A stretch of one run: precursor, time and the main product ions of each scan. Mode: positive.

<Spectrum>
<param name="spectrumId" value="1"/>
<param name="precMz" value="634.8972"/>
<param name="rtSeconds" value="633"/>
<mz_array>109.100 141.161 158.965 193.088 209.779 211.130 225.073 226.953 230.930 254.289 263.166 263.211 277.252 279.294 280.130 291.227 294.934 315.159 319.215 321.252 334.175 362.928 375.207 414.264 435.302 466.861 497.356 500.455 552.276 567.328 631.425 631.545 631.558 632.516 632.588 633.378</mz_array>
<intensity_array>9 7 17 8 7 7 14 100 7 7 7 9 7 7 9 9 8 7 8 8 7 11 8 8 8 7 8 7 8 9 9 11 11 11 7 8</intensity_array>
</Spectrum>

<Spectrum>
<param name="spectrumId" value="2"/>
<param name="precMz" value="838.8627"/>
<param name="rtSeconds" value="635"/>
<mz_array>149.075 158.965 186.127 200.173 226.949 286.336 306.272 321.183 328.173 346.163 347.165 361.277 362.925 362.957 363.928 364.172 430.917 431.923 432.925 445.009 451.219 494.566 495.572 496.577 497.098 498.903 517.339 519.878 566.893 581.165 587.535 633.353 673.536 677.457 701.286 771.589</mz_array>
<intensity_array>16 22 17 17 54 15 18 16 18 59 27 15 53 19 16 37 100 16 15 15 15 45 45 17 17 51 16 15 27 15 16 19 17 16 20 19</intensity_array>
</Spectrum>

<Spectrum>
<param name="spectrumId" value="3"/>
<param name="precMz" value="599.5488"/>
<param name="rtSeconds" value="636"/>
<mz_array>109.104 152.076 174.955 193.085 199.147 203.110 208.173 226.947 239.205 254.183 254.283 301.170 322.283 327.115 329.183 330.238 331.183 337.278 353.197 362.872 380.242 393.987 449.310 474.412 493.549 493.589 507.558 514.324 553.383 553.491 558.561 559.577 596.635 597.456 597.518 597.633</mz_array>
<intensity_array>40 36 34 32 34 32 34 100 40 35 34 34 32 35 42 33 37 32 40 32 39 33 38 34 47 34 34 40 43 32 88 37 36 45 99 46</intensity_array>
</Spectrum>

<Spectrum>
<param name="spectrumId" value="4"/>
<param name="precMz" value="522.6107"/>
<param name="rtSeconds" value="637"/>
<mz_array>95.084 121.090 150.058 155.185 163.141 164.119 165.153 167.997 178.097 207.098 226.253 242.293 247.213 251.083 255.295 270.282 271.312 282.312 289.213 316.199 367.131 378.951 381.225 432.288 436.481 464.525 490.319 502.404 517.435 519.302 519.571 520.307 520.366 520.408 520.577 520.651</mz_array>
<intensity_array>12 11 12 12 14 14 11 11 13 14 11 12 13 12 12 15 11 11 13 11 11 13 11 14 11 12 13 12 14 18 14 15 13 17 100 12</intensity_array>
</Spectrum>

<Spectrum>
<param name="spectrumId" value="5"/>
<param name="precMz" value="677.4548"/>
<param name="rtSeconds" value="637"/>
<mz_array>109.102 144.077 157.120 158.974 189.090 200.950 226.951 234.884 235.144 238.181 242.935 257.016 270.982 289.111 308.139 351.043 352.884 400.274 405.840 408.229 447.360 461.389 474.044 482.374 489.323 541.162 551.337 553.440 565.378 587.319 607.411 641.429 641.912 674.469 674.556 675.405</mz_array>
<intensity_array>40 37 47 55 40 44 100 42 41 37 39 53 67 44 41 37 41 41 45 47 38 44 41 38 41 40 53 39 50 38 54 46 46 75 68 48</intensity_array>
</Spectrum>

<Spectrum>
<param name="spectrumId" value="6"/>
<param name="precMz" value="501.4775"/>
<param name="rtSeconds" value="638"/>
<mz_array>144.866 150.092 158.964 161.015 163.077 165.132 226.951 233.127 235.092 237.108 238.294 241.077 249.104 336.306 349.199 399.075 413.295 423.190 437.096 441.418 459.228 466.112 498.500 498.583 499.296 499.374 499.444 499.587</mz_array>
<intensity_array>22 19 100 21 21 22 96 18 25 19 31 19 18 18 18 19 19 21 21 21 17 18 25 49 18 33 46 26</intensity_array>
</Spectrum>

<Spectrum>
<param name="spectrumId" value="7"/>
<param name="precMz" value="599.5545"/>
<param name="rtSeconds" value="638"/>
<mz_array>109.102 137.106 152.150 181.084 226.956 253.143 257.063 258.280 261.109 261.148 278.150 281.183 296.227 343.233 350.207 371.157 385.308 408.381 442.916 457.412 464.527 485.416 492.552 493.535 495.576 513.468 528.371 531.225 541.502 558.546 558.577 559.555 564.833 594.056 596.523 597.494</mz_array>
<intensity_array>37 43 36 40 46 46 41 41 38 39 39 37 37 36 39 35 36 36 36 36 36 41 59 56 37 37 36 51 50 91 63 46 37 35 49 100</intensity_array>
</Spectrum>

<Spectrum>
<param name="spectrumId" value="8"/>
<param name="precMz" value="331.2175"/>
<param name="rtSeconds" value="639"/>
<mz_array>91.050 111.078 119.079 132.987 135.079 139.111 153.099 169.087 176.149 184.101 198.137 198.992 199.079 203.107 207.860 216.192 219.096 229.034 240.126 240.212 241.268 259.138 261.064 261.804 263.155 264.089 273.158 288.999 289.138 291.124 301.156 329.187</mz_array>
<intensity_array>67 77 77 57 67 78 83 78 67 62 62 22 32 60 55 70 33 93 75 20 55 20 67 100 27 30 68 83 62 38 60 60</intensity_array>
</Spectrum>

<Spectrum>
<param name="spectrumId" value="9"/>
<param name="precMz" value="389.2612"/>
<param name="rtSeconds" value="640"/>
<mz_array>107.046 124.082 127.039 149.026 166.081 184.979 188.978 193.085 197.121 204.095 205.123 237.098 255.152 257.076 259.212 268.197 272.263 277.132 277.179 287.151 299.177 301.173 303.201 303.230 321.272 329.179 331.219 332.165 332.191 334.211 343.185 345.256 373.200 374.354 387.220 387.281</mz_array>
<intensity_array>44 40 82 54 55 44 51 44 47 50 53 45 59 41 54 44 42 40 45 49 46 60 65 46 44 47 42 44 44 45 53 46 49 59 100 81</intensity_array>
</Spectrum>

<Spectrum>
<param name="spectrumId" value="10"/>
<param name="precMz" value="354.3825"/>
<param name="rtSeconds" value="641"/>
<mz_array>88.080 97.093 102.089 109.101 110.092 111.082 111.118 116.107 121.066 123.043 123.115 127.118 151.103 160.808 163.108 179.185 193.077 220.099 221.077 221.104 241.074 249.100 251.121 261.216 266.290 283.179 284.292 286.710 295.187 296.340 298.310 308.324 310.186 336.360 337.366 352.327</mz_array>
<intensity_array>49 46 38 33 46 31 36 48 45 36 31 54 44 31 35 43 41 42 42 44 40 31 35 30 36 38 31 31 30 30 36 36 30 100 35 32</intensity_array>
</Spectrum>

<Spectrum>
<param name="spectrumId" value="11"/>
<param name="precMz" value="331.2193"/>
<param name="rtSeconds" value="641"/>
<mz_array>50.039 77.042 119.083 123.115 128.954 145.099 181.087 189.046 191.063 207.866 212.007 241.266 259.158 268.262 273.122 273.158 275.122 305.222 316.135 321.137 329.187</mz_array>
<intensity_array>11 11 74 68 70 55 62 75 68 55 68 55 75 75 79 70 55 100 64 28 57</intensity_array>
</Spectrum>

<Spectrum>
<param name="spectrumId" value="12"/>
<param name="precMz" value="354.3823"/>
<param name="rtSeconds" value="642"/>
<mz_array>62.055 95.047 102.090 111.086 112.114 114.098 116.107 123.045 123.082 125.096 125.116 126.128 137.093 149.097 178.990 184.978 188.987 223.089 231.054 231.139 239.252 240.096 243.177 284.295 285.293 287.115 287.166 292.162 294.320 297.212 298.308 312.322 335.301 336.363 337.361 338.332</mz_array>
<intensity_array>49 44 47 48 59 47 63 73 67 55 63 74 52 66 60 48 53 59 63 45 45 60 55 58 55 49 63 66 68 60 55 55 51 100 48 49</intensity_array>
</Spectrum>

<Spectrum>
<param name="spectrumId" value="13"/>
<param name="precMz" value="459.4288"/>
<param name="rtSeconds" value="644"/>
<mz_array>99.084 107.085 121.068 123.041 159.117 163.111 177.089 181.079 207.098 216.131 235.137 242.923 247.132 247.245 253.132 255.026 255.067 279.119 296.317 299.154 302.112 313.171 313.209 317.110 321.245 322.295 332.229 344.201 347.254 360.712 371.253 403.331 456.228 457.284 457.327 457.370</mz_array>
<intensity_array>38 46 79 48 42 42 47 43 46 43 39 38 41 40 67 43 47 42 48 43 52 41 42 42 39 54 50 43 43 39 86 44 46 42 63 100</intensity_array>
</Spectrum>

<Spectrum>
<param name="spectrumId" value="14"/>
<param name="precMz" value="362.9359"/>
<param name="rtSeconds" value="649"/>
<mz_array>90.978 101.964 121.965 122.093 153.097 158.965 166.103 181.081 183.060 193.078 205.152 206.105 209.093 209.145 221.095 226.952 235.128 251.128 267.168 273.151 279.181 291.169 295.107 295.166 296.169 301.139 301.219 303.158 304.225 305.211 343.185 361.129 361.167 361.229 361.269 361.361</mz_array>
<intensity_array>11 10 8 9 9 42 8 8 9 10 8 9 10 10 8 13 15 11 13 8 11 8 9 10 12 9 8 19 8 18 10 8 30 100 81 11</intensity_array>
</Spectrum>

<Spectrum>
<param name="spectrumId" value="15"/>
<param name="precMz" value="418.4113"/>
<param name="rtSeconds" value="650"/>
<mz_array>123.038 127.035 133.098 137.097 139.064 148.097 158.964 161.094 216.921 235.089 235.116 243.134 277.182 284.309 293.139 306.071 307.228 315.230 329.201 331.216 331.285 331.310 335.249 359.186 359.227 359.283 360.248 361.236 362.167 371.246 373.224 375.218 389.261 401.186 401.307 415.281</mz_array>
<intensity_array>42 83 44 40 40 61 37 39 37 40 46 51 47 51 48 46 40 38 38 46 41 41 69 49 41 44 42 100 39 39 41 37 39 49 83 47</intensity_array>
</Spectrum>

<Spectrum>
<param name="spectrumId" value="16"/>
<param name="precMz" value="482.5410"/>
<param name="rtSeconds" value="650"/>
<mz_array>101.059 109.104 123.155 137.132 142.156 151.149 163.106 175.147 177.086 190.972 209.079 223.136 226.251 230.186 240.102 240.271 254.278 256.264 258.281 261.071 267.109 270.303 291.159 296.114 298.310 307.179 329.285 347.175 366.411 388.213 412.216 425.359 464.522 479.326 480.303 480.548</mz_array>
<intensity_array>12 14 13 12 15 15 12 14 15 14 13 13 16 14 14 14 22 15 44 13 15 13 28 13 13 12 12 12 12 14 14 13 22 16 12 100</intensity_array>
</Spectrum>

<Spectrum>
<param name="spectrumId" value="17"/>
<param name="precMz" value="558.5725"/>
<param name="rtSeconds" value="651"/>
<mz_array>117.098 123.082 133.098 165.168 194.098 234.159 235.140 238.150 261.115 279.160 332.220 341.204 349.202 359.158 377.194 397.256 417.066 433.243 434.989 444.249 451.223 467.737 471.360 473.430 494.297 524.325 541.397 543.228 544.444 555.373 555.479 556.365 556.443 556.481 556.571</mz_array>
<intensity_array>50 50 41 40 49 45 39 48 43 38 38 45 42 40 42 39 44 40 39 40 38 47 37 41 37 45 43 39 39 48 50 54 41 100 38</intensity_array>
</Spectrum>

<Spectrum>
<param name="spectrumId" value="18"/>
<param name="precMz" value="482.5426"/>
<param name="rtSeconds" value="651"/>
<mz_array>110.098 113.877 123.117 179.142 183.136 226.247 251.092 254.287 256.265 258.280 259.090 268.317 271.315 279.127 279.194 285.299 291.118 303.159 317.130 335.015 339.130 350.434 366.162 366.402 368.722 373.254 385.351 397.205 415.284 417.237 441.305 465.321 465.514 479.252 480.288 480.549</mz_array>
<intensity_array>13 10 11 16 10 9 12 18 13 27 10 10 11 10 10 12 15 12 13 11 12 12 10 10 14 11 10 12 10 11 11 10 12 10 10 100</intensity_array>
</Spectrum>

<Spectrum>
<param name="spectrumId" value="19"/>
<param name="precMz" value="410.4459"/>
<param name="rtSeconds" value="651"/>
<mz_array>100.089 121.103 123.114 130.152 148.087 156.145 158.157 172.105 186.189 193.096 195.095 200.199 218.013 223.091 231.180 247.050 253.143 256.262 259.221 265.135 277.175 281.129 284.295 294.134 298.320 299.201 309.208 321.158 322.350 335.179 345.141 350.364 393.256 396.245 408.333 408.416</mz_array>
<intensity_array>25 28 28 29 28 29 100 32 36 30 34 27 23 24 26 36 28 29 25 26 29 28 25 27 31 27 33 30 26 25 34 27 29 26 26 47</intensity_array>
</Spectrum>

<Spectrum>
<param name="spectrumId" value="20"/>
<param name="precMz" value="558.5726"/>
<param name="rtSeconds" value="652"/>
<mz_array>137.094 149.135 167.102 179.112 191.112 201.982 208.178 218.916 254.281 255.291 263.168 275.167 277.138 286.315 305.172 305.882 307.154 333.301 351.187 359.195 359.256 403.341 405.298 419.309 441.810 457.327 473.430 491.389 539.393 555.464 556.385 556.904</mz_array>
<intensity_array>55 54 59 75 56 76 53 56 53 59 70 53 53 53 100 62 50 79 50 51 51 62 51 84 54 53 98 66 83 69 56 50</intensity_array>
</Spectrum>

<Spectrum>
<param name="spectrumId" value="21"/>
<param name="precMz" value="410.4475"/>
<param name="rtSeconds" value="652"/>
<mz_array>107.970 109.106 113.067 137.099 140.962 144.139 158.153 163.072 172.110 176.083 177.157 186.186 193.079 224.090 254.268 259.160 270.283 279.153 293.169 299.314 321.211 322.307 325.161 337.197 339.236 344.143 344.908 345.219 349.194 355.186 372.166 377.336 389.256 390.191 408.224 408.413</mz_array>
<intensity_array>59 57 61 55 55 54 100 61 41 35 39 44 66 40 36 54 56 49 79 42 31 39 47 59 54 55 66 65 39 39 34 41 41 39 50 46</intensity_array>
</Spectrum>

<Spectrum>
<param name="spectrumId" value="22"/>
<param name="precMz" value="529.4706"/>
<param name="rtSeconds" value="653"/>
<mz_array>125.106 146.980 151.142 165.109 211.129 215.125 226.151 253.149 254.281 274.115 281.115 283.279 301.145 320.224 340.344 347.189 353.211 361.080 361.277 373.272 375.251 377.155 415.247 436.497 443.351 465.316 470.370 472.375 473.407 496.835 511.425 526.444 527.259 527.369 527.443 527.538</mz_array>
<intensity_array>24 20 21 20 20 24 23 26 21 27 20 28 27 22 20 22 22 20 29 26 22 20 36 20 21 22 20 21 24 21 23 23 20 27 100 23</intensity_array>
</Spectrum>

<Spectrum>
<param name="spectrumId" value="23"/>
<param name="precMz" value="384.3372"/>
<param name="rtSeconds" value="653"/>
<mz_array>95.085 100.059 109.104 123.038 123.115 137.134 139.036 148.111 158.159 161.126 164.917 166.075 176.110 188.138 200.100 201.137 215.122 224.090 236.053 240.126 253.130 267.125 271.089 275.167 287.208 295.145 303.159 316.215 324.340 325.212 333.374 338.309 341.218 343.177 344.225 364.177</mz_array>
<intensity_array>49 38 45 49 42 47 55 54 37 60 33 42 65 48 30 52 100 38 30 45 38 36 53 40 44 42 39 27 49 45 40 58 42 36 38 39</intensity_array>
</Spectrum>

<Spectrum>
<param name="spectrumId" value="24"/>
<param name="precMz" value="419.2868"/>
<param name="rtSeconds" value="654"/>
<mz_array>123.080 128.044 137.093 142.850 193.083 199.105 207.103 219.134 225.111 227.149 231.096 237.119 247.122 249.176 263.181 265.145 279.169 281.160 305.138 306.206 306.241 307.151 315.263 321.148 331.194 347.260 349.251 358.243 359.162 359.211 361.164 401.298 403.202 417.254 417.272 417.285</mz_array>
<intensity_array>38 66 28 41 95 37 43 37 29 33 39 30 34 30 30 30 31 32 32 30 30 54 31 29 61 32 36 30 34 30 30 51 37 100 57 77</intensity_array>
</Spectrum>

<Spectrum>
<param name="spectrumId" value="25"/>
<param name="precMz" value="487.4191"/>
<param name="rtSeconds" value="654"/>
<mz_array>110.067 144.075 155.110 158.966 164.116 165.130 177.094 219.140 223.088 235.150 247.127 260.137 263.165 277.166 283.310 287.158 289.142 291.230 307.155 309.205 322.251 339.215 343.227 375.303 403.316 417.296 417.360 421.252 428.349 444.300 449.129 485.295 485.331 485.388 485.428</mz_array>
<intensity_array>46 48 59 86 47 46 46 51 49 53 48 72 49 54 48 45 52 49 49 48 51 45 49 51 55 65 48 46 53 47 54 100 49 69 71</intensity_array>
</Spectrum>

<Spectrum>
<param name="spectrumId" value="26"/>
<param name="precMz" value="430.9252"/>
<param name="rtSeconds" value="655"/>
<mz_array>90.978 100.089 131.961 158.963 159.119 159.969 169.859 176.969 179.096 191.066 196.108 219.104 226.951 235.058 235.122 235.241 275.158 277.182 281.076 305.142 315.204 325.751 331.121 345.238 358.321 361.228 362.277 371.224 373.233 373.261 373.307 375.327 413.266 429.258 429.266 429.300</mz_array>
<intensity_array>19 18 16 100 18 21 16 16 15 17 15 17 19 17 19 17 16 15 15 17 16 15 18 20 16 17 16 16 25 16 15 19 17 25 34 17</intensity_array>
</Spectrum>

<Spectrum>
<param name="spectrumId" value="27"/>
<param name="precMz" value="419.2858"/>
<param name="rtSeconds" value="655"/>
<mz_array>109.100 123.080 150.170 151.074 153.052 165.056 191.066 203.073 203.104 213.165 215.098 237.105 239.045 247.128 249.119 251.132 252.128 257.111 271.158 272.244 277.172 287.090 305.145 319.235 323.252 361.271 364.181 365.173 399.215 401.300 402.301 405.258 410.048 416.416 417.252 417.292</mz_array>
<intensity_array>37 39 53 45 36 36 43 38 43 51 55 38 40 49 37 66 43 36 47 37 37 50 37 39 36 37 39 42 42 61 41 38 48 37 100 80</intensity_array>
</Spectrum>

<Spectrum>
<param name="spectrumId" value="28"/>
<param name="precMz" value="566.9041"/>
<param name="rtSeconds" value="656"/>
<mz_array>121.105 122.062 130.156 134.036 158.964 181.078 182.063 195.101 203.178 226.951 226.985 231.108 241.272 254.282 255.279 263.168 279.161 282.313 283.314 284.291 328.375 337.128 349.184 366.898 422.429 478.539 503.352 510.553 527.228 531.487 563.375 564.382 564.545 564.617 565.344 565.373</mz_array>
<intensity_array>12 9 9 9 59 16 9 12 9 100 9 11 9 21 12 8 15 18 11 15 10 11 9 12 9 11 9 19 9 9 15 14 9 26 22 45</intensity_array>
</Spectrum>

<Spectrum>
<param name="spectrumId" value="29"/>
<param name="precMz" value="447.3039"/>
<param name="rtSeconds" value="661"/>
<mz_array>174.943 178.988 180.987 182.091 188.980 190.166 193.085 223.093 233.111 247.086 251.132 266.978 267.131 279.188 291.205 293.134 307.160 331.262 335.003 335.229 351.175 359.247 362.234 376.231 387.302 389.203 389.229 398.935 428.388 429.246 429.271 444.315 445.182 445.266 445.326 445.364</mz_array>
<intensity_array>23 24 20 23 21 19 21 21 24 20 22 21 21 21 20 36 23 25 21 23 24 30 22 24 26 20 21 21 20 21 21 36 33 36 100 49</intensity_array>
</Spectrum>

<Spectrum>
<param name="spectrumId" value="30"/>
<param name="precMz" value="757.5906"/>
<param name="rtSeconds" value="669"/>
<mz_array>117.100 161.101 174.937 223.091 226.953 235.074 256.126 276.077 284.907 294.943 294.979 333.273 362.926 363.935 374.317 393.226 403.334 423.228 429.334 461.351 466.220 485.374 495.570 501.497 503.380 508.582 522.594 643.498 687.368 691.498 740.481 753.538 754.613 755.484 755.598 755.649</mz_array>
<intensity_array>51 53 51 49 90 48 49 48 69 56 58 53 82 78 50 49 51 49 48 47 56 57 53 53 52 90 94 54 48 57 50 53 56 62 71 100</intensity_array>
</Spectrum>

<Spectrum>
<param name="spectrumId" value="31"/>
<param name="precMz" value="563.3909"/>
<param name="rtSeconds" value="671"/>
<mz_array>105.980 158.965 189.085 216.918 221.113 223.038 226.951 239.116 255.289 267.137 277.133 282.316 284.293 284.994 293.094 317.180 317.205 326.211 363.388 395.197 429.334 452.332 461.325 465.794 493.243 499.368 506.560 510.566 520.573 526.374 560.434 560.513 561.329 561.409 561.441 561.485</mz_array>
<intensity_array>8 36 7 6 6 6 100 7 7 7 6 24 9 6 6 6 7 6 6 7 8 7 6 6 8 7 7 9 7 6 6 6 17 12 12 9</intensity_array>
</Spectrum>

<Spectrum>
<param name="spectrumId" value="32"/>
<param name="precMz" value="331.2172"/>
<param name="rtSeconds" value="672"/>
<mz_array>112.127 114.096 119.081 120.091 134.098 136.113 177.049 183.095 186.127 209.865 225.159 240.265 249.110 261.106 274.215 275.118 289.148 311.797 315.194 316.273 327.870 329.194</mz_array>
<intensity_array>54 38 72 75 42 66 31 71 55 34 40 32 52 26 18 57 48 48 43 55 57 100</intensity_array>
</Spectrum>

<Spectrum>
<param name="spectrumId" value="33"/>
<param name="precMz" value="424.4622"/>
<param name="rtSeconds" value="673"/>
<mz_array>102.094 109.098 123.115 125.095 137.090 147.115 172.173 180.078 193.088 196.957 200.204 201.201 215.078 228.228 229.076 229.245 237.110 266.134 270.166 270.310 277.136 280.303 281.039 284.294 287.233 293.169 296.328 297.300 303.232 309.167 312.332 361.183 367.196 379.199 421.289 422.443</mz_array>
<intensity_array>59 49 47 47 60 49 54 58 58 62 100 49 56 92 55 62 54 60 53 56 59 56 54 51 58 60 51 49 53 50 51 50 65 73 50 54</intensity_array>
</Spectrum>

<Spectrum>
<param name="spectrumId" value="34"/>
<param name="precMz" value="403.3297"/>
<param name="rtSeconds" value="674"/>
<mz_array>121.057 123.118 132.101 132.985 135.006 138.054 139.146 147.002 171.120 173.135 176.099 179.027 193.121 195.098 213.104 229.100 248.109 255.156 257.130 271.112 273.210 275.118 291.186 317.247 317.332 319.218 331.209 333.233 339.200 345.203 347.188 355.183 357.226 359.174 375.206 401.293</mz_array>
<intensity_array>61 56 48 75 55 57 75 59 68 49 53 55 55 56 49 51 59 96 52 55 67 60 52 51 61 49 93 55 52 59 56 56 53 55 53 100</intensity_array>
</Spectrum>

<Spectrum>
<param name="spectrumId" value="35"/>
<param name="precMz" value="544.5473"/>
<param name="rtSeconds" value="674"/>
<mz_array>117.076 123.078 133.990 135.003 226.953 257.137 259.174 272.970 279.141 291.118 310.347 319.257 331.194 339.174 359.215 418.234 429.226 431.191 447.315 475.420 476.096 485.392 510.324 527.450 541.383 541.414 541.474 541.511 541.606 542.338 542.514</mz_array>
<intensity_array>66 49 55 84 49 53 52 51 100 65 48 59 50 55 49 48 49 57 51 65 50 54 51 63 66 80 78 89 48 49 65</intensity_array>
</Spectrum>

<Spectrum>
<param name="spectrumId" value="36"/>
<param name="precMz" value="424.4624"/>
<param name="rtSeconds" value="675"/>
<mz_array>65.083 76.085 100.113 109.100 116.113 153.124 159.197 171.099 172.169 174.108 183.069 187.106 193.079 194.087 200.198 201.158 214.254 217.124 218.054 218.916 219.058 228.233 242.058 256.263 263.165 264.187 268.305 271.092 315.110 327.355 340.234 351.098 387.182 395.807 418.446 422.433</mz_array>
<intensity_array>30 32 30 26 28 36 34 28 48 30 41 29 32 33 100 28 27 29 35 52 39 31 28 70 36 30 30 27 32 27 32 29 31 27 28 46</intensity_array>
</Spectrum>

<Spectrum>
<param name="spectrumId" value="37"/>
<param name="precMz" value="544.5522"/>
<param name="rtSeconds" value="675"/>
<mz_array>109.063 119.081 123.045 134.996 135.052 165.107 191.104 203.045 203.982 205.061 207.207 209.076 211.095 226.955 245.236 249.122 275.161 293.122 295.159 317.173 321.173 337.212 345.149 419.216 425.835 438.304 475.299 485.369 487.309 541.413 541.492 542.357 542.487 542.830</mz_array>
<intensity_array>41 47 51 45 42 40 47 50 42 50 46 42 47 42 40 50 42 51 43 61 43 41 40 51 44 44 44 45 50 100 64 66 52 50</intensity_array>
</Spectrum>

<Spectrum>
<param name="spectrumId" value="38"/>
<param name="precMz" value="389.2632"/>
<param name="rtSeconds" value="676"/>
<mz_array>95.932 113.056 123.042 131.080 163.072 221.856 229.785 233.848 235.134 240.861 244.115 251.130 254.263 261.106 261.151 265.099 273.138 275.158 276.172 288.157 295.187 299.149 303.232 305.171 305.197 331.209 333.193 347.219 358.208 369.193 371.180 372.328 373.230 387.237 387.299 387.382</mz_array>
<intensity_array>50 41 44 36 50 28 35 30 33 36 40 51 32 34 33 42 33 45 32 39 41 30 35 34 38 37 40 36 29 33 33 32 38 100 39 36</intensity_array>
</Spectrum>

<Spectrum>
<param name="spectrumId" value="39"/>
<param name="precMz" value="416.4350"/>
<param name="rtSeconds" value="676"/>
<mz_array>107.089 121.103 123.041 123.078 139.073 165.092 172.110 189.090 193.079 213.017 221.030 223.091 231.029 237.138 251.165 263.155 264.067 275.158 277.140 279.154 282.148 291.162 292.233 297.139 299.160 309.177 329.189 329.364 331.194 333.164 341.200 359.268 361.232 372.032 375.221</mz_array>
<intensity_array>59 62 58 72 58 56 59 100 58 66 65 65 55 58 56 63 54 63 52 55 66 56 59 56 61 58 56 66 79 56 56 65 90 56 55</intensity_array>
</Spectrum>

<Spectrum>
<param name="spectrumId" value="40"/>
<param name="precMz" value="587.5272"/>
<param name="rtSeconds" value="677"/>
<mz_array>131.073 164.088 165.086 183.103 226.949 249.103 249.160 267.116 275.079 277.255 287.199 291.223 291.308 306.290 327.189 348.199 404.325 417.262 460.319 461.367 466.284 474.316 475.353 501.394 517.213 528.380 529.465 531.441 540.439 584.559 585.368 585.435 585.493 585.509 585.560 585.930</mz_array>
<intensity_array>33 24 27 24 46 25 25 28 27 25 25 25 27 25 25 26 25 34 24 25 30 25 27 29 28 26 34 26 28 26 36 89 27 100 60 26</intensity_array>
</Spectrum>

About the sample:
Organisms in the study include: Acropora, Porites
Mass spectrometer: maXis
Preparation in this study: Tissue discs extracted in 70% methanol/30% water; Bruker maXis qTOF, water-acetonitrile gradient with 0.1% formic acid, 0.5 ml/min, positive mode data-dependent MS/MS.
Study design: Coral holobionts on remote reef islands were sampled along transects across the interface with competing algae or other corals. Samples A to E run from coral, through the interaction zone, into the competitor. The study tests how self versus non-self interactions change the coral metabolome.
Sample: extract: 70% methanol; transect sample: D; material: coral or algae tissue disc; method: maXis qTOF positive mode; setting: Vostok island
Study: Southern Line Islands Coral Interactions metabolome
